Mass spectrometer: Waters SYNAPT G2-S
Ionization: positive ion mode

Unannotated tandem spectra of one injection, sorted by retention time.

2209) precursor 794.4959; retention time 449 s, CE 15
| peak_mz | Abund |
| :--- | :--- |
| 120.075 | 59 |
| 129.097 | 100 |
| 575.336 | 68 |
| 623.318 | 48 |
| 683.238 | 67 |
| 693.362 | 45 |
| 717.399 | 59 |
| 717.891 | 67 |
| 735.947 | 67 |
| 754.382 | 62 |

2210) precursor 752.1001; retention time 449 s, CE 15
| peak_mz | Abund |
| :--- | :--- |
| 129.096 | 100 |
| 342.117 | 46 |
| 643.983 | 44 |
| 652.540 | 43 |
| 661.539 | 46 |
| 671.968 | 38 |
| 700.120 | 36 |
| 725.115 | 67 |
| 733.308 | 35 |
| 735.877 | 63 |

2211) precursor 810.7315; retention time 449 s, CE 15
| peak_mz | Abund |
| :--- | :--- |
| 129.095 | 96 |
| 593.044 | 71 |
| 682.767 | 100 |
| 688.348 | 99 |
| 703.805 | 61 |
| 713.344 | 83 |
| 771.324 | 75 |
| 772.868 | 88 |
| 794.391 | 67 |
| 803.868 | 62 |

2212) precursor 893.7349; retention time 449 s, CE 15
| peak_mz | Abund |
| :--- | :--- |
| 129.097 | 60 |
| 717.892 | 59 |
| 739.728 | 80 |
| 861.677 | 55 |
| 874.684 | 53 |
| 881.862 | 69 |
| 888.383 | 54 |
| 890.478 | 64 |
| 891.135 | 100 |
| 891.679 | 77 |

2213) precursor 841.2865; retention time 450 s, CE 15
| peak_mz | Abund |
| :--- | :--- |
| 129.097 | 57 |
| 682.410 | 63 |
| 717.390 | 84 |
| 781.697 | 70 |
| 783.346 | 55 |
| 805.777 | 100 |
| 829.871 | 78 |
| 835.074 | 50 |
| 837.274 | 57 |
| 837.419 | 54 |

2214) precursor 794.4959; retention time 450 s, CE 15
| peak_mz | Abund |
| :--- | :--- |
| 86.092 | 57 |
| 129.097 | 56 |
| 342.111 | 45 |
| 704.974 | 42 |
| 709.915 | 47 |
| 717.402 | 49 |
| 717.903 | 41 |
| 781.879 | 50 |
| 785.152 | 100 |
| 792.800 | 39 |

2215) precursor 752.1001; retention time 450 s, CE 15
| peak_mz | Abund |
| :--- | :--- |
| 84.077 | 50 |
| 120.076 | 66 |
| 129.097 | 100 |
| 658.767 | 80 |
| 676.789 | 41 |
| 700.023 | 52 |
| 709.683 | 87 |
| 714.184 | 57 |
| 717.392 | 85 |
| 743.120 | 39 |

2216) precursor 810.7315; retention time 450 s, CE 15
| peak_mz | Abund |
| :--- | :--- |
| 181.054 | 32 |
| 473.493 | 45 |
| 554.763 | 32 |
| 646.473 | 55 |
| 693.365 | 31 |
| 720.846 | 39 |
| 729.321 | 40 |
| 765.829 | 39 |
| 770.889 | 33 |
| 806.133 | 100 |

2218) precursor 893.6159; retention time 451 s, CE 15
| peak_mz | Abund |
| :--- | :--- |
| 744.523 | 47 |
| 752.848 | 59 |
| 754.004 | 50 |
| 754.208 | 55 |
| 786.673 | 54 |
| 794.825 | 47 |
| 827.808 | 100 |
| 831.888 | 46 |
| 841.274 | 47 |
| 893.611 | 73 |

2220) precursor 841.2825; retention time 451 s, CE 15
| peak_mz | Abund |
| :--- | :--- |
| 84.077 | 55 |
| 129.096 | 69 |
| 717.391 | 55 |
| 717.902 | 54 |
| 815.218 | 57 |
| 825.804 | 92 |
| 832.991 | 94 |
| 839.047 | 77 |
| 839.321 | 53 |
| 841.275 | 100 |

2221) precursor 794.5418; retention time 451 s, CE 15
| peak_mz | Abund |
| :--- | :--- |
| 84.077 | 47 |
| 129.096 | 100 |
| 717.400 | 59 |
| 717.897 | 40 |
| 770.121 | 56 |
| 781.489 | 61 |
| 782.874 | 58 |
| 784.233 | 41 |
| 785.413 | 67 |
| 786.544 | 75 |

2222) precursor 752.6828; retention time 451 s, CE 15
| peak_mz | Abund |
| :--- | :--- |
| 120.075 | 72 |
| 129.096 | 87 |
| 136.069 | 63 |
| 680.171 | 68 |
| 686.894 | 67 |
| 717.402 | 78 |
| 724.064 | 75 |
| 740.693 | 62 |
| 749.873 | 64 |
| 750.067 | 100 |

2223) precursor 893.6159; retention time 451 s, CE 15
| peak_mz | Abund |
| :--- | :--- |
| 129.097 | 61 |
| 717.897 | 92 |
| 847.405 | 51 |
| 865.020 | 100 |
| 866.569 | 51 |
| 876.853 | 56 |
| 886.149 | 68 |
| 891.310 | 94 |
| 891.672 | 60 |
| 893.606 | 57 |

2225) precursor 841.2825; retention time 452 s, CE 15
| peak_mz | Abund |
| :--- | :--- |
| 84.077 | 55 |
| 129.097 | 70 |
| 717.394 | 82 |
| 717.901 | 69 |
| 811.820 | 66 |
| 824.457 | 56 |
| 824.922 | 55 |
| 824.959 | 77 |
| 839.221 | 54 |
| 839.462 | 100 |

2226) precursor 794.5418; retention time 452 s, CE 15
| peak_mz | Abund |
| :--- | :--- |
| 84.077 | 43 |
| 86.093 | 41 |
| 120.074 | 43 |
| 129.097 | 57 |
| 717.402 | 100 |
| 717.907 | 67 |
| 774.911 | 54 |
| 783.038 | 52 |
| 792.494 | 47 |
| 792.556 | 90 |

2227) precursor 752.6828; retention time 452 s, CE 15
| peak_mz | Abund |
| :--- | :--- |
| 84.077 | 59 |
| 129.098 | 100 |
| 550.315 | 51 |
| 574.835 | 45 |
| 583.390 | 65 |
| 689.671 | 48 |
| 700.831 | 51 |
| 717.391 | 68 |
| 717.901 | 70 |
| 749.028 | 44 |

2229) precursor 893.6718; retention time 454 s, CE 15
| peak_mz | Abund |
| :--- | :--- |
| 84.082 | 51 |
| 631.410 | 61 |
| 717.434 | 71 |
| 717.933 | 58 |
| 783.753 | 49 |
| 824.998 | 60 |
| 879.586 | 53 |
| 883.032 | 77 |
| 890.978 | 100 |
| 892.047 | 63 |

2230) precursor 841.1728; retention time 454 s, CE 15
| peak_mz | Abund |
| :--- | :--- |
| 84.081 | 50 |
| 120.082 | 46 |
| 129.103 | 86 |
| 717.436 | 51 |
| 717.937 | 67 |
| 720.829 | 100 |
| 774.479 | 59 |
| 824.497 | 60 |
| 836.299 | 48 |
| 839.563 | 53 |

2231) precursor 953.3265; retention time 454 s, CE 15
| peak_mz | Abund |
| :--- | :--- |
| 129.103 | 63 |
| 717.429 | 80 |
| 811.443 | 61 |
| 825.006 | 91 |
| 919.008 | 62 |
| 935.780 | 65 |
| 942.024 | 70 |
| 942.069 | 96 |
| 949.813 | 73 |
| 950.087 | 100 |

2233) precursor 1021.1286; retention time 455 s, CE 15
| peak_mz | Abund |
| :--- | :--- |
| 824.998 | 87 |
| 976.545 | 63 |
| 1008.968 | 73 |
| 1010.884 | 86 |
| 1013.075 | 57 |
| 1015.933 | 53 |
| 1018.645 | 99 |
| 1019.108 | 58 |
| 1019.511 | 54 |
| 1021.129 | 100 |

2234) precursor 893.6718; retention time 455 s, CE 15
| peak_mz | Abund |
| :--- | :--- |
| 84.082 | 66 |
| 120.081 | 59 |
| 129.102 | 71 |
| 717.440 | 63 |
| 717.938 | 76 |
| 824.505 | 74 |
| 880.983 | 65 |
| 890.030 | 82 |
| 890.516 | 64 |
| 891.846 | 100 |

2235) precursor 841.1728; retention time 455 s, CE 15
| peak_mz | Abund |
| :--- | :--- |
| 84.081 | 56 |
| 86.097 | 53 |
| 129.104 | 100 |
| 699.065 | 62 |
| 717.437 | 90 |
| 718.436 | 80 |
| 787.700 | 54 |
| 825.004 | 53 |
| 838.174 | 79 |
| 839.316 | 67 |

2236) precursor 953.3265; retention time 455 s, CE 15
| peak_mz | Abund |
| :--- | :--- |
| 904.599 | 70 |
| 932.846 | 69 |
| 940.630 | 53 |
| 940.655 | 68 |
| 940.788 | 81 |
| 942.150 | 60 |
| 950.378 | 54 |
| 950.971 | 97 |
| 951.100 | 100 |
| 951.158 | 74 |

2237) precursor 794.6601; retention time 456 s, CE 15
| peak_mz | Abund |
| :--- | :--- |
| 120.083 | 55 |
| 129.103 | 100 |
| 717.434 | 87 |
| 717.940 | 79 |
| 762.828 | 57 |
| 781.715 | 54 |
| 784.124 | 56 |
| 791.651 | 62 |
| 792.709 | 60 |
| 792.752 | 93 |

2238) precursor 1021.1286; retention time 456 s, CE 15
| peak_mz | Abund |
| :--- | :--- |
| 824.999 | 90 |
| 1004.452 | 63 |
| 1005.764 | 50 |
| 1008.828 | 100 |
| 1015.497 | 56 |
| 1016.849 | 66 |
| 1017.148 | 51 |
| 1019.174 | 70 |
| 1019.611 | 65 |
| 1021.139 | 53 |

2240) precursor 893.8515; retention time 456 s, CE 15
| peak_mz | Abund |
| :--- | :--- |
| 96.884 | 90 |
| 129.103 | 100 |
| 717.434 | 69 |
| 824.505 | 79 |
| 835.594 | 81 |
| 840.941 | 77 |
| 841.421 | 75 |
| 883.083 | 90 |
| 888.973 | 64 |
| 891.486 | 79 |

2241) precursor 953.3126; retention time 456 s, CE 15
| peak_mz | Abund |
| :--- | :--- |
| 129.104 | 44 |
| 717.435 | 74 |
| 825.005 | 56 |
| 919.134 | 45 |
| 940.628 | 66 |
| 942.507 | 46 |
| 948.085 | 49 |
| 950.058 | 45 |
| 951.181 | 60 |
| 953.312 | 100 |

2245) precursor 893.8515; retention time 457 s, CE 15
| peak_mz | Abund |
| :--- | :--- |
| 84.082 | 43 |
| 129.103 | 49 |
| 574.869 | 35 |
| 824.504 | 59 |
| 863.478 | 59 |
| 885.018 | 38 |
| 890.426 | 36 |
| 890.528 | 42 |
| 891.577 | 55 |
| 893.856 | 100 |

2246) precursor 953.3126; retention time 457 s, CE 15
| peak_mz | Abund |
| :--- | :--- |
| 129.102 | 33 |
| 717.434 | 32 |
| 800.519 | 30 |
| 824.500 | 35 |
| 825.004 | 26 |
| 936.358 | 23 |
| 938.162 | 23 |
| 941.720 | 37 |
| 950.265 | 25 |
| 953.303 | 100 |

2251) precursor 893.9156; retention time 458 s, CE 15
| peak_mz | Abund |
| :--- | :--- |
| 129.103 | 92 |
| 717.431 | 75 |
| 789.848 | 70 |
| 824.498 | 68 |
| 841.453 | 74 |
| 841.683 | 81 |
| 844.946 | 66 |
| 848.545 | 74 |
| 880.308 | 92 |
| 893.907 | 100 |

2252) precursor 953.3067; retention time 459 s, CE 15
| peak_mz | Abund |
| :--- | :--- |
| 129.102 | 21 |
| 631.411 | 18 |
| 717.432 | 26 |
| 821.999 | 20 |
| 825.001 | 27 |
| 934.979 | 22 |
| 935.028 | 18 |
| 938.097 | 18 |
| 941.031 | 22 |
| 953.305 | 100 |

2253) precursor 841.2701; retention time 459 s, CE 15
| peak_mz | Abund |
| :--- | :--- |
| 84.081 | 59 |
| 86.097 | 55 |
| 120.082 | 65 |
| 129.103 | 100 |
| 699.733 | 54 |
| 717.437 | 75 |
| 717.939 | 53 |
| 824.999 | 52 |
| 838.388 | 62 |
| 838.498 | 70 |

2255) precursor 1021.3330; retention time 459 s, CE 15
| peak_mz | Abund |
| :--- | :--- |
| 824.502 | 35 |
| 825.002 | 43 |
| 926.863 | 25 |
| 1005.917 | 33 |
| 1008.116 | 28 |
| 1013.420 | 23 |
| 1015.028 | 27 |
| 1016.950 | 27 |
| 1018.184 | 29 |
| 1021.331 | 100 |

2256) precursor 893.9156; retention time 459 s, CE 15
| peak_mz | Abund |
| :--- | :--- |
| 129.103 | 75 |
| 699.393 | 49 |
| 717.430 | 50 |
| 717.935 | 74 |
| 824.500 | 91 |
| 869.194 | 40 |
| 890.408 | 48 |
| 891.397 | 45 |
| 891.538 | 57 |
| 893.915 | 100 |

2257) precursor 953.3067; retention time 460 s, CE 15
| peak_mz | Abund |
| :--- | :--- |
| 824.497 | 27 |
| 825.002 | 28 |
| 871.623 | 26 |
| 919.293 | 31 |
| 934.435 | 25 |
| 938.704 | 31 |
| 941.031 | 24 |
| 951.098 | 31 |
| 951.349 | 27 |
| 953.310 | 100 |

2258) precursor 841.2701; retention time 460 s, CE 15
| peak_mz | Abund |
| :--- | :--- |
| 86.097 | 58 |
| 129.103 | 100 |
| 631.414 | 52 |
| 631.909 | 51 |
| 699.396 | 57 |
| 717.437 | 86 |
| 823.638 | 61 |
| 824.501 | 68 |
| 839.089 | 82 |
| 841.280 | 65 |

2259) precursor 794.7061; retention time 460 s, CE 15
| peak_mz | Abund |
| :--- | :--- |
| 84.082 | 69 |
| 120.082 | 76 |
| 129.103 | 95 |
| 520.294 | 76 |
| 659.479 | 76 |
| 717.938 | 100 |
| 782.992 | 70 |
| 784.167 | 67 |
| 784.243 | 64 |
| 791.805 | 67 |

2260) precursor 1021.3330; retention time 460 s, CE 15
| peak_mz | Abund |
| :--- | :--- |
| 84.081 | 56 |
| 937.646 | 56 |
| 1004.802 | 100 |
| 1010.597 | 81 |
| 1014.977 | 63 |
| 1016.857 | 89 |
| 1019.024 | 51 |
| 1019.407 | 65 |
| 1019.605 | 73 |
| 1021.343 | 61 |

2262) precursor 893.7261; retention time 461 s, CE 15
| peak_mz | Abund |
| :--- | :--- |
| 52.956 | 66 |
| 755.812 | 55 |
| 810.581 | 74 |
| 819.798 | 52 |
| 843.648 | 53 |
| 872.442 | 82 |
| 883.948 | 87 |
| 890.023 | 85 |
| 891.978 | 100 |
| 893.729 | 85 |

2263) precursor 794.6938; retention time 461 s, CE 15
| peak_mz | Abund |
| :--- | :--- |
| 84.081 | 71 |
| 120.082 | 55 |
| 129.103 | 100 |
| 574.869 | 74 |
| 717.433 | 100 |
| 767.601 | 67 |
| 767.859 | 59 |
| 778.522 | 52 |
| 781.515 | 56 |
| 785.820 | 65 |

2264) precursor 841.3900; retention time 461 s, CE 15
| peak_mz | Abund |
| :--- | :--- |
| 84.082 | 74 |
| 129.104 | 86 |
| 717.941 | 61 |
| 737.522 | 61 |
| 740.463 | 45 |
| 820.562 | 45 |
| 824.497 | 100 |
| 829.509 | 63 |
| 833.415 | 48 |
| 835.820 | 53 |

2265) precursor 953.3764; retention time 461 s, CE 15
| peak_mz | Abund |
| :--- | :--- |
| 129.103 | 20 |
| 717.441 | 17 |
| 717.935 | 25 |
| 872.480 | 17 |
| 904.338 | 17 |
| 941.781 | 17 |
| 951.106 | 17 |
| 951.473 | 16 |
| 951.789 | 19 |
| 953.369 | 100 |

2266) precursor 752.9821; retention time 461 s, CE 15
| peak_mz | Abund |
| :--- | :--- |
| 84.082 | 81 |
| 86.098 | 46 |
| 120.082 | 64 |
| 129.104 | 76 |
| 157.098 | 46 |
| 599.443 | 100 |
| 699.729 | 44 |
| 741.707 | 66 |
| 744.048 | 81 |
| 747.613 | 48 |

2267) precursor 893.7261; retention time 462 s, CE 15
| peak_mz | Abund |
| :--- | :--- |
| 84.081 | 70 |
| 129.102 | 80 |
| 739.054 | 72 |
| 824.497 | 88 |
| 864.799 | 91 |
| 879.534 | 100 |
| 883.414 | 69 |
| 887.864 | 82 |
| 891.261 | 87 |
| 891.847 | 85 |

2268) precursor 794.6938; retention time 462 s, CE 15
| peak_mz | Abund |
| :--- | :--- |
| 84.081 | 97 |
| 86.097 | 86 |
| 120.081 | 100 |
| 129.104 | 76 |
| 615.594 | 85 |
| 639.334 | 65 |
| 713.389 | 61 |
| 717.933 | 62 |
| 774.387 | 64 |
| 781.223 | 69 |

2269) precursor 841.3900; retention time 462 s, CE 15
| peak_mz | Abund |
| :--- | :--- |
| 84.082 | 63 |
| 86.098 | 57 |
| 120.082 | 72 |
| 129.103 | 99 |
| 156.985 | 85 |
| 717.436 | 90 |
| 824.491 | 83 |
| 825.507 | 70 |
| 839.444 | 70 |
| 839.793 | 100 |

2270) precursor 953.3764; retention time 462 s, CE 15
| peak_mz | Abund |
| :--- | :--- |
| 916.894 | 26 |
| 918.544 | 22 |
| 923.902 | 32 |
| 927.262 | 28 |
| 941.036 | 23 |
| 942.037 | 36 |
| 942.067 | 30 |
| 942.107 | 26 |
| 943.853 | 23 |
| 953.375 | 100 |

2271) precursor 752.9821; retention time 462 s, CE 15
| peak_mz | Abund |
| :--- | :--- |
| 84.080 | 99 |
| 86.098 | 59 |
| 120.081 | 100 |
| 129.103 | 54 |
| 613.646 | 63 |
| 689.308 | 61 |
| 717.432 | 81 |
| 742.560 | 57 |
| 750.412 | 61 |
| 751.248 | 93 |

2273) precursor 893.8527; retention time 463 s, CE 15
| peak_mz | Abund |
| :--- | :--- |
| 793.295 | 93 |
| 808.512 | 74 |
| 838.549 | 80 |
| 856.944 | 90 |
| 862.249 | 74 |
| 879.729 | 78 |
| 885.670 | 100 |
| 887.846 | 86 |
| 889.506 | 70 |
| 891.002 | 72 |

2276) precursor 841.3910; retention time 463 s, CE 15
| peak_mz | Abund |
| :--- | :--- |
| 84.082 | 64 |
| 120.082 | 64 |
| 129.102 | 93 |
| 804.950 | 79 |
| 810.399 | 55 |
| 823.563 | 60 |
| 824.500 | 76 |
| 830.324 | 71 |
| 836.434 | 100 |
| 841.386 | 57 |

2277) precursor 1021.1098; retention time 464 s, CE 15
| peak_mz | Abund |
| :--- | :--- |
| 824.504 | 57 |
| 960.932 | 59 |
| 995.735 | 60 |
| 997.740 | 54 |
| 1004.452 | 91 |
| 1012.878 | 84 |
| 1014.722 | 62 |
| 1017.388 | 56 |
| 1019.064 | 70 |
| 1021.123 | 100 |

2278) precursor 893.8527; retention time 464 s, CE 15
| peak_mz | Abund |
| :--- | :--- |
| 84.082 | 97 |
| 129.103 | 89 |
| 717.434 | 88 |
| 717.940 | 88 |
| 829.932 | 81 |
| 857.662 | 97 |
| 872.722 | 95 |
| 880.695 | 84 |
| 890.422 | 89 |
| 891.792 | 100 |

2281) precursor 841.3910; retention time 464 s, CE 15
| peak_mz | Abund |
| :--- | :--- |
| 86.097 | 90 |
| 129.102 | 100 |
| 659.710 | 86 |
| 693.060 | 68 |
| 717.442 | 73 |
| 823.983 | 82 |
| 824.498 | 85 |
| 830.748 | 77 |
| 834.777 | 90 |
| 837.222 | 75 |

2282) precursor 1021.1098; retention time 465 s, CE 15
| peak_mz | Abund |
| :--- | :--- |
| 937.754 | 49 |
| 998.468 | 46 |
| 999.137 | 100 |
| 1005.658 | 48 |
| 1006.617 | 46 |
| 1007.889 | 95 |
| 1009.182 | 51 |
| 1015.528 | 61 |
| 1016.971 | 47 |
| 1018.809 | 59 |

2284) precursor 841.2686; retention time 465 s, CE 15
| peak_mz | Abund |
| :--- | :--- |
| 704.205 | 68 |
| 741.315 | 100 |
| 766.773 | 78 |
| 772.651 | 73 |
| 775.518 | 81 |
| 808.669 | 67 |
| 821.944 | 94 |
| 834.141 | 72 |
| 837.941 | 79 |
| 839.546 | 69 |

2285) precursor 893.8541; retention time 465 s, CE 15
| peak_mz | Abund |
| :--- | :--- |
| 84.081 | 73 |
| 129.103 | 87 |
| 827.607 | 65 |
| 854.726 | 97 |
| 871.347 | 76 |
| 882.915 | 61 |
| 883.094 | 70 |
| 889.372 | 63 |
| 890.879 | 93 |
| 893.848 | 100 |

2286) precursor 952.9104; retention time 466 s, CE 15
| peak_mz | Abund |
| :--- | :--- |
| 427.798 | 57 |
| 631.409 | 51 |
| 717.437 | 65 |
| 849.762 | 52 |
| 878.832 | 46 |
| 881.175 | 53 |
| 916.042 | 50 |
| 932.113 | 47 |
| 945.556 | 100 |
| 951.031 | 55 |

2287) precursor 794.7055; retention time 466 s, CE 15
| peak_mz | Abund |
| :--- | :--- |
| 84.082 | 50 |
| 86.098 | 61 |
| 129.103 | 100 |
| 717.439 | 61 |
| 734.180 | 65 |
| 739.403 | 65 |
| 782.365 | 61 |
| 783.978 | 89 |
| 791.978 | 85 |
| 792.113 | 58 |

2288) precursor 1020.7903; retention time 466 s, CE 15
| peak_mz | Abund |
| :--- | :--- |
| 874.970 | 100 |
| 964.714 | 46 |
| 990.977 | 45 |
| 992.592 | 46 |
| 995.997 | 44 |
| 1012.978 | 43 |
| 1014.300 | 45 |
| 1017.560 | 36 |
| 1018.573 | 88 |
| 1018.866 | 41 |

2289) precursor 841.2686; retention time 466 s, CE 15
| peak_mz | Abund |
| :--- | :--- |
| 120.082 | 83 |
| 129.103 | 95 |
| 717.436 | 54 |
| 717.937 | 57 |
| 762.668 | 55 |
| 817.744 | 87 |
| 823.413 | 54 |
| 831.384 | 78 |
| 838.454 | 83 |
| 839.616 | 100 |

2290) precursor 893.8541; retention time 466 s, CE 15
| peak_mz | Abund |
| :--- | :--- |
| 129.103 | 26 |
| 705.466 | 21 |
| 827.549 | 18 |
| 851.454 | 26 |
| 861.561 | 18 |
| 862.384 | 26 |
| 883.404 | 21 |
| 883.987 | 23 |
| 891.022 | 45 |
| 893.846 | 100 |

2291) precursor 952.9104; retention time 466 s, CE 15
| peak_mz | Abund |
| :--- | :--- |
| 717.433 | 46 |
| 717.936 | 34 |
| 819.904 | 76 |
| 833.498 | 42 |
| 931.355 | 54 |
| 940.228 | 33 |
| 941.780 | 38 |
| 943.815 | 45 |
| 948.592 | 100 |
| 951.300 | 43 |

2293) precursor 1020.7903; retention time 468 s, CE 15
| peak_mz | Abund |
| :--- | :--- |
| 812.523 | 54 |
| 816.828 | 62 |
| 952.314 | 57 |
| 970.033 | 100 |
| 1004.923 | 50 |
| 1005.635 | 46 |
| 1012.905 | 59 |
| 1014.211 | 87 |
| 1018.282 | 85 |
| 1018.904 | 97 |

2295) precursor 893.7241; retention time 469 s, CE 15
| peak_mz | Abund |
| :--- | :--- |
| 820.461 | 91 |
| 824.404 | 67 |
| 831.104 | 86 |
| 843.689 | 57 |
| 849.395 | 57 |
| 864.131 | 74 |
| 867.913 | 62 |
| 878.273 | 64 |
| 890.590 | 71 |
| 891.276 | 100 |

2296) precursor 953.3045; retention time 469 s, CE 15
| peak_mz | Abund |
| :--- | :--- |
| 129.103 | 56 |
| 902.629 | 67 |
| 906.461 | 100 |
| 914.136 | 62 |
| 930.637 | 51 |
| 945.861 | 60 |
| 949.050 | 47 |
| 949.642 | 46 |
| 951.333 | 67 |
| 953.305 | 75 |

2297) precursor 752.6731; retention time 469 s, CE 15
| peak_mz | Abund |
| :--- | :--- |
| 84.045 | 56 |
| 84.081 | 58 |
| 120.081 | 70 |
| 129.103 | 100 |
| 136.077 | 81 |
| 716.813 | 56 |
| 717.440 | 71 |
| 722.265 | 59 |
| 724.032 | 61 |
| 735.512 | 66 |

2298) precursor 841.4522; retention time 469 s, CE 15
| peak_mz | Abund |
| :--- | :--- |
| 120.081 | 60 |
| 129.104 | 81 |
| 780.243 | 64 |
| 807.052 | 50 |
| 824.500 | 58 |
| 834.434 | 47 |
| 837.445 | 100 |
| 839.392 | 48 |
| 839.505 | 65 |
| 839.665 | 64 |

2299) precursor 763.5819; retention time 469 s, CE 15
| peak_mz | Abund |
| :--- | :--- |
| 86.098 | 49 |
| 120.081 | 46 |
| 129.102 | 53 |
| 136.077 | 53 |
| 647.377 | 49 |
| 676.508 | 100 |
| 679.311 | 81 |
| 702.304 | 46 |
| 713.178 | 63 |
| 743.042 | 60 |

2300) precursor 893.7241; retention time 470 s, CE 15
| peak_mz | Abund |
| :--- | :--- |
| 129.104 | 100 |
| 250.980 | 87 |
| 794.128 | 39 |
| 859.760 | 39 |
| 883.202 | 39 |
| 883.226 | 62 |
| 883.474 | 45 |
| 887.331 | 40 |
| 890.593 | 44 |
| 891.543 | 59 |

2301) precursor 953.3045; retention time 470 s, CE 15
| peak_mz | Abund |
| :--- | :--- |
| 129.102 | 24 |
| 136.077 | 26 |
| 714.775 | 40 |
| 934.871 | 27 |
| 940.382 | 33 |
| 941.050 | 25 |
| 941.834 | 39 |
| 946.107 | 29 |
| 951.148 | 23 |
| 953.301 | 100 |

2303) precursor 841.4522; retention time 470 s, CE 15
| peak_mz | Abund |
| :--- | :--- |
| 86.097 | 64 |
| 129.102 | 81 |
| 754.121 | 62 |
| 775.053 | 61 |
| 789.998 | 72 |
| 805.178 | 66 |
| 813.969 | 60 |
| 823.439 | 100 |
| 825.003 | 64 |
| 835.157 | 75 |

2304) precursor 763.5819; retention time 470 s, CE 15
| peak_mz | Abund |
| :--- | :--- |
| 86.098 | 76 |
| 136.076 | 63 |
| 590.499 | 53 |
| 650.445 | 50 |
| 691.215 | 51 |
| 703.418 | 58 |
| 741.725 | 54 |
| 742.895 | 100 |
| 751.579 | 68 |
| 755.566 | 61 |

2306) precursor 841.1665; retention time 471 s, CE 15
| peak_mz | Abund |
| :--- | :--- |
| 86.096 | 60 |
| 129.103 | 93 |
| 746.445 | 72 |
| 775.490 | 79 |
| 806.669 | 65 |
| 821.879 | 67 |
| 827.453 | 76 |
| 838.647 | 69 |
| 839.229 | 100 |
| 839.400 | 62 |

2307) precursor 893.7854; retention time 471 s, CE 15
| peak_mz | Abund |
| :--- | :--- |
| 808.006 | 62 |
| 816.086 | 48 |
| 827.784 | 52 |
| 862.317 | 51 |
| 870.410 | 65 |
| 883.415 | 70 |
| 887.610 | 61 |
| 888.490 | 100 |
| 890.591 | 49 |
| 891.341 | 47 |

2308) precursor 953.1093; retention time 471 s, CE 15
| peak_mz | Abund |
| :--- | :--- |
| 749.537 | 58 |
| 826.704 | 90 |
| 873.603 | 70 |
| 886.719 | 51 |
| 906.699 | 54 |
| 906.860 | 52 |
| 936.914 | 62 |
| 937.064 | 62 |
| 941.907 | 61 |
| 950.762 | 100 |

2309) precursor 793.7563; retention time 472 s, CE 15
| peak_mz | Abund |
| :--- | :--- |
| 70.066 | 50 |
| 84.082 | 65 |
| 86.098 | 58 |
| 120.081 | 92 |
| 129.103 | 100 |
| 136.076 | 46 |
| 719.001 | 56 |
| 765.006 | 86 |
| 779.369 | 44 |
| 791.000 | 50 |

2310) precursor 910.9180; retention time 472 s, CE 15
| peak_mz | Abund |
| :--- | :--- |
| 655.623 | 87 |
| 844.744 | 100 |
| 855.067 | 44 |
| 890.457 | 46 |
| 893.797 | 42 |
| 897.916 | 51 |
| 898.858 | 75 |
| 900.294 | 54 |
| 904.817 | 88 |
| 904.864 | 74 |

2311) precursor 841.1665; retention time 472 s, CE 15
| peak_mz | Abund |
| :--- | :--- |
| 84.081 | 50 |
| 129.103 | 75 |
| 136.076 | 60 |
| 761.427 | 59 |
| 818.542 | 51 |
| 824.019 | 53 |
| 825.069 | 53 |
| 833.978 | 100 |
| 836.972 | 62 |
| 839.108 | 49 |

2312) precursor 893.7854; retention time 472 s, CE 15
| peak_mz | Abund |
| :--- | :--- |
| 136.077 | 75 |
| 268.106 | 100 |
| 850.364 | 73 |
| 876.743 | 82 |
| 880.189 | 77 |
| 884.455 | 79 |
| 884.630 | 76 |
| 887.641 | 77 |
| 889.869 | 95 |
| 890.651 | 83 |

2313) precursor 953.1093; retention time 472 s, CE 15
| peak_mz | Abund |
| :--- | :--- |
| 129.104 | 46 |
| 905.058 | 54 |
| 919.611 | 45 |
| 928.534 | 79 |
| 937.159 | 45 |
| 944.112 | 54 |
| 944.683 | 47 |
| 948.668 | 58 |
| 949.847 | 60 |
| 951.490 | 100 |

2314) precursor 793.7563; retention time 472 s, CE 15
| peak_mz | Abund |
| :--- | :--- |
| 70.065 | 55 |
| 84.081 | 100 |
| 86.097 | 62 |
| 120.082 | 70 |
| 129.102 | 96 |
| 754.194 | 67 |
| 765.647 | 49 |
| 772.421 | 52 |
| 777.292 | 56 |
| 792.083 | 48 |

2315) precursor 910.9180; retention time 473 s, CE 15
| peak_mz | Abund |
| :--- | :--- |
| 86.097 | 34 |
| 136.077 | 33 |
| 808.992 | 44 |
| 820.975 | 38 |
| 827.513 | 42 |
| 845.998 | 34 |
| 896.476 | 73 |
| 899.002 | 37 |
| 899.939 | 41 |
| 900.438 | 100 |

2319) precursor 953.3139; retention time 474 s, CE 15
| peak_mz | Abund |
| :--- | :--- |
| 820.254 | 62 |
| 916.512 | 71 |
| 926.826 | 93 |
| 931.855 | 62 |
| 942.462 | 59 |
| 947.301 | 55 |
| 950.596 | 57 |
| 950.975 | 63 |
| 951.493 | 100 |
| 953.306 | 86 |

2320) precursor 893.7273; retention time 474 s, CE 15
| peak_mz | Abund |
| :--- | :--- |
| 120.081 | 86 |
| 748.379 | 91 |
| 759.548 | 100 |
| 794.533 | 79 |
| 849.512 | 96 |
| 860.550 | 78 |
| 871.618 | 80 |
| 875.332 | 88 |
| 890.535 | 83 |
| 891.974 | 82 |

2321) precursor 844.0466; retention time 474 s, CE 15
| peak_mz | Abund |
| :--- | :--- |
| 129.103 | 60 |
| 741.713 | 83 |
| 780.291 | 60 |
| 785.259 | 80 |
| 786.336 | 77 |
| 791.922 | 80 |
| 823.017 | 75 |
| 825.179 | 100 |
| 834.849 | 66 |
| 841.090 | 65 |

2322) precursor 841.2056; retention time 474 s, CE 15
| peak_mz | Abund |
| :--- | :--- |
| 84.081 | 62 |
| 110.072 | 62 |
| 120.081 | 82 |
| 129.103 | 100 |
| 136.077 | 61 |
| 717.434 | 78 |
| 787.422 | 58 |
| 814.443 | 69 |
| 815.051 | 69 |
| 838.014 | 91 |

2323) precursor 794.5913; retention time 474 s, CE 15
| peak_mz | Abund |
| :--- | :--- |
| 84.081 | 72 |
| 110.073 | 54 |
| 120.082 | 68 |
| 129.103 | 85 |
| 397.012 | 100 |
| 763.920 | 92 |
| 769.886 | 56 |
| 791.824 | 64 |
| 792.084 | 45 |
| 794.594 | 46 |

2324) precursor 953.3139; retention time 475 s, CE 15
| peak_mz | Abund |
| :--- | :--- |
| 118.021 | 100 |
| 136.077 | 49 |
| 826.983 | 81 |
| 859.853 | 45 |
| 906.429 | 80 |
| 932.207 | 46 |
| 940.706 | 63 |
| 947.736 | 67 |
| 951.170 | 51 |
| 951.316 | 59 |

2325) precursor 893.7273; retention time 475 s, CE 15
| peak_mz | Abund |
| :--- | :--- |
| 129.103 | 78 |
| 717.940 | 59 |
| 783.571 | 100 |
| 840.235 | 62 |
| 854.242 | 68 |
| 856.295 | 79 |
| 862.925 | 55 |
| 879.796 | 54 |
| 890.791 | 57 |
| 893.731 | 74 |

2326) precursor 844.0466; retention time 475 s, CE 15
| peak_mz | Abund |
| :--- | :--- |
| 129.103 | 53 |
| 736.178 | 89 |
| 764.946 | 46 |
| 807.154 | 70 |
| 813.174 | 100 |
| 822.848 | 46 |
| 832.441 | 51 |
| 833.364 | 46 |
| 836.462 | 50 |
| 841.751 | 55 |

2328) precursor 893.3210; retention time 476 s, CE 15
| peak_mz | Abund |
| :--- | :--- |
| 127.115 | 64 |
| 181.979 | 90 |
| 778.529 | 76 |
| 837.427 | 63 |
| 842.564 | 71 |
| 860.228 | 100 |
| 871.952 | 61 |
| 874.629 | 84 |
| 883.193 | 75 |
| 890.721 | 66 |

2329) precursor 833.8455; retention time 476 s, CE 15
| peak_mz | Abund |
| :--- | :--- |
| 84.081 | 61 |
| 129.104 | 100 |
| 136.078 | 72 |
| 728.024 | 59 |
| 777.827 | 65 |
| 797.652 | 59 |
| 814.214 | 72 |
| 822.980 | 68 |
| 826.454 | 65 |
| 829.696 | 95 |

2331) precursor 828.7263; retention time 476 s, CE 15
| peak_mz | Abund |
| :--- | :--- |
| 86.097 | 80 |
| 129.103 | 100 |
| 136.076 | 67 |
| 669.075 | 75 |
| 702.255 | 69 |
| 736.708 | 52 |
| 754.604 | 74 |
| 777.993 | 76 |
| 804.216 | 64 |
| 818.434 | 71 |

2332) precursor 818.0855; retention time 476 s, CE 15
| peak_mz | Abund |
| :--- | :--- |
| 84.082 | 77 |
| 86.097 | 81 |
| 120.082 | 100 |
| 664.583 | 87 |
| 774.762 | 63 |
| 783.797 | 68 |
| 788.801 | 81 |
| 803.642 | 98 |
| 805.744 | 61 |
| 811.887 | 66 |

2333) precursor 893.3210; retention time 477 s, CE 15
| peak_mz | Abund |
| :--- | :--- |
| 84.081 | 61 |
| 129.103 | 80 |
| 718.885 | 78 |
| 843.547 | 70 |
| 844.004 | 65 |
| 867.292 | 75 |
| 886.904 | 84 |
| 888.474 | 70 |
| 888.649 | 66 |
| 891.547 | 100 |

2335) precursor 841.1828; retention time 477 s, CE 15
| peak_mz | Abund |
| :--- | :--- |
| 86.098 | 59 |
| 129.103 | 100 |
| 754.128 | 75 |
| 787.592 | 61 |
| 818.909 | 93 |
| 821.032 | 73 |
| 830.082 | 69 |
| 832.732 | 66 |
| 834.452 | 66 |
| 837.730 | 60 |

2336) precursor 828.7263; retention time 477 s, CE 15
| peak_mz | Abund |
| :--- | :--- |
| 86.096 | 77 |
| 120.081 | 93 |
| 129.104 | 72 |
| 136.076 | 95 |
| 701.625 | 79 |
| 720.635 | 81 |
| 799.624 | 74 |
| 808.873 | 71 |
| 820.364 | 72 |
| 821.324 | 100 |

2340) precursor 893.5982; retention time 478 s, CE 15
| peak_mz | Abund |
| :--- | :--- |
| 104.032 | 93 |
| 120.082 | 70 |
| 129.103 | 80 |
| 844.037 | 52 |
| 844.264 | 68 |
| 851.622 | 65 |
| 870.598 | 55 |
| 878.282 | 100 |
| 880.626 | 60 |
| 883.001 | 51 |

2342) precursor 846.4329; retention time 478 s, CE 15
| peak_mz | Abund |
| :--- | :--- |
| 120.081 | 70 |
| 136.076 | 77 |
| 719.565 | 75 |
| 730.206 | 85 |
| 755.120 | 62 |
| 769.853 | 63 |
| 786.669 | 60 |
| 809.352 | 100 |
| 813.739 | 62 |
| 840.413 | 78 |

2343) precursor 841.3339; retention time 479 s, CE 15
| peak_mz | Abund |
| :--- | :--- |
| 84.081 | 71 |
| 86.098 | 70 |
| 120.081 | 100 |
| 129.103 | 91 |
| 730.839 | 68 |
| 789.402 | 67 |
| 795.056 | 95 |
| 829.469 | 66 |
| 829.608 | 67 |
| 837.558 | 65 |

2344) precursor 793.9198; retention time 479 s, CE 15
| peak_mz | Abund |
| :--- | :--- |
| 84.082 | 65 |
| 86.097 | 74 |
| 110.073 | 51 |
| 120.081 | 70 |
| 129.104 | 99 |
| 136.077 | 100 |
| 729.992 | 60 |
| 738.003 | 48 |
| 738.146 | 50 |
| 778.756 | 51 |

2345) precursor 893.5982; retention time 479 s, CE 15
| peak_mz | Abund |
| :--- | :--- |
| 129.104 | 65 |
| 795.463 | 59 |
| 798.880 | 55 |
| 862.042 | 77 |
| 869.266 | 60 |
| 878.345 | 60 |
| 879.738 | 54 |
| 886.913 | 55 |
| 890.799 | 100 |
| 891.270 | 76 |

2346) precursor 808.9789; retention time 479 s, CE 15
| peak_mz | Abund |
| :--- | :--- |
| 86.097 | 89 |
| 120.080 | 58 |
| 658.164 | 54 |
| 748.161 | 56 |
| 761.844 | 73 |
| 774.782 | 79 |
| 774.868 | 79 |
| 799.423 | 63 |
| 799.617 | 100 |
| 802.736 | 60 |

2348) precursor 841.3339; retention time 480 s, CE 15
| peak_mz | Abund |
| :--- | :--- |
| 84.082 | 52 |
| 86.097 | 56 |
| 120.081 | 82 |
| 129.103 | 100 |
| 748.572 | 63 |
| 750.621 | 54 |
| 831.374 | 62 |
| 833.257 | 47 |
| 833.276 | 79 |
| 837.470 | 47 |

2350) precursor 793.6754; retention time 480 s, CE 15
| peak_mz | Abund |
| :--- | :--- |
| 64.886 | 65 |
| 84.081 | 60 |
| 86.097 | 63 |
| 86.989 | 61 |
| 120.081 | 64 |
| 129.104 | 69 |
| 156.950 | 72 |
| 725.009 | 71 |
| 783.187 | 80 |
| 788.198 | 100 |

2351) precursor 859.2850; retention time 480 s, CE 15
| peak_mz | Abund |
| :--- | :--- |
| 129.103 | 64 |
| 765.889 | 53 |
| 779.478 | 55 |
| 806.786 | 63 |
| 809.100 | 58 |
| 825.485 | 54 |
| 838.417 | 100 |
| 849.555 | 52 |
| 853.198 | 60 |
| 853.766 | 76 |

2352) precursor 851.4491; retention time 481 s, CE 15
| peak_mz | Abund |
| :--- | :--- |
| 86.098 | 55 |
| 120.082 | 50 |
| 136.077 | 68 |
| 652.259 | 47 |
| 793.706 | 47 |
| 807.903 | 65 |
| 833.427 | 70 |
| 839.527 | 55 |
| 844.560 | 64 |
| 849.237 | 100 |

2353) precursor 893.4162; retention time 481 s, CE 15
| peak_mz | Abund |
| :--- | :--- |
| 129.103 | 75 |
| 865.396 | 69 |
| 871.509 | 100 |
| 882.093 | 71 |
| 882.311 | 68 |
| 882.445 | 73 |
| 883.999 | 69 |
| 884.185 | 67 |
| 888.561 | 86 |
| 891.709 | 75 |

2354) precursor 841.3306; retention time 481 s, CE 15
| peak_mz | Abund |
| :--- | :--- |
| 84.082 | 57 |
| 86.097 | 61 |
| 129.103 | 100 |
| 136.077 | 47 |
| 647.211 | 51 |
| 768.438 | 53 |
| 784.526 | 53 |
| 798.189 | 51 |
| 811.716 | 56 |
| 839.264 | 55 |

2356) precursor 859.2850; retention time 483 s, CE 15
| peak_mz | Abund |
| :--- | :--- |
| 129.103 | 52 |
| 136.076 | 54 |
| 744.263 | 57 |
| 778.643 | 85 |
| 785.293 | 53 |
| 805.336 | 56 |
| 814.596 | 56 |
| 837.805 | 59 |
| 839.446 | 100 |
| 850.427 | 80 |

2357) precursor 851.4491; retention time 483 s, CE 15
| peak_mz | Abund |
| :--- | :--- |
| 86.097 | 100 |
| 129.102 | 70 |
| 811.523 | 57 |
| 828.940 | 66 |
| 839.130 | 81 |
| 843.370 | 47 |
| 845.315 | 69 |
| 845.456 | 56 |
| 848.844 | 59 |
| 849.586 | 48 |

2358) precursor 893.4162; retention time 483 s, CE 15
| peak_mz | Abund |
| :--- | :--- |
| 86.097 | 65 |
| 120.082 | 85 |
| 129.103 | 64 |
| 798.770 | 60 |
| 822.532 | 100 |
| 848.445 | 67 |
| 867.558 | 60 |
| 869.602 | 61 |
| 876.271 | 61 |
| 886.606 | 59 |

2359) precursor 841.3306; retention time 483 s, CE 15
| peak_mz | Abund |
| :--- | :--- |
| 86.097 | 62 |
| 120.082 | 100 |
| 129.103 | 89 |
| 136.076 | 60 |
| 596.204 | 61 |
| 738.288 | 71 |
| 793.155 | 80 |
| 812.870 | 53 |
| 815.573 | 87 |
| 834.986 | 57 |

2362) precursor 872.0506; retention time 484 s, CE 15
| peak_mz | Abund |
| :--- | :--- |
| 84.081 | 85 |
| 86.097 | 95 |
| 120.082 | 70 |
| 136.075 | 58 |
| 730.665 | 100 |
| 813.358 | 61 |
| 816.935 | 68 |
| 826.083 | 56 |
| 844.900 | 57 |
| 864.535 | 57 |

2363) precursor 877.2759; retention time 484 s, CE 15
| peak_mz | Abund |
| :--- | :--- |
| 86.097 | 55 |
| 120.082 | 57 |
| 847.697 | 81 |
| 864.735 | 65 |
| 866.928 | 52 |
| 867.994 | 76 |
| 872.541 | 53 |
| 874.346 | 100 |
| 874.940 | 44 |
| 875.112 | 61 |

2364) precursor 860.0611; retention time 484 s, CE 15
| peak_mz | Abund |
| :--- | :--- |
| 86.097 | 65 |
| 136.077 | 71 |
| 807.088 | 61 |
| 812.726 | 80 |
| 830.823 | 100 |
| 838.249 | 63 |
| 838.430 | 62 |
| 839.531 | 64 |
| 851.149 | 69 |
| 855.268 | 62 |

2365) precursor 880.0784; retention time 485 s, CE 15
| peak_mz | Abund |
| :--- | :--- |
| 120.082 | 85 |
| 129.103 | 71 |
| 136.077 | 65 |
| 846.665 | 89 |
| 862.507 | 81 |
| 868.155 | 93 |
| 871.464 | 100 |
| 874.436 | 75 |
| 875.756 | 81 |
| 876.665 | 75 |

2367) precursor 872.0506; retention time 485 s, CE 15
| peak_mz | Abund |
| :--- | :--- |
| 120.082 | 68 |
| 136.076 | 61 |
| 782.012 | 53 |
| 803.093 | 61 |
| 818.725 | 100 |
| 823.581 | 52 |
| 829.427 | 63 |
| 829.613 | 51 |
| 848.000 | 65 |
| 858.819 | 51 |
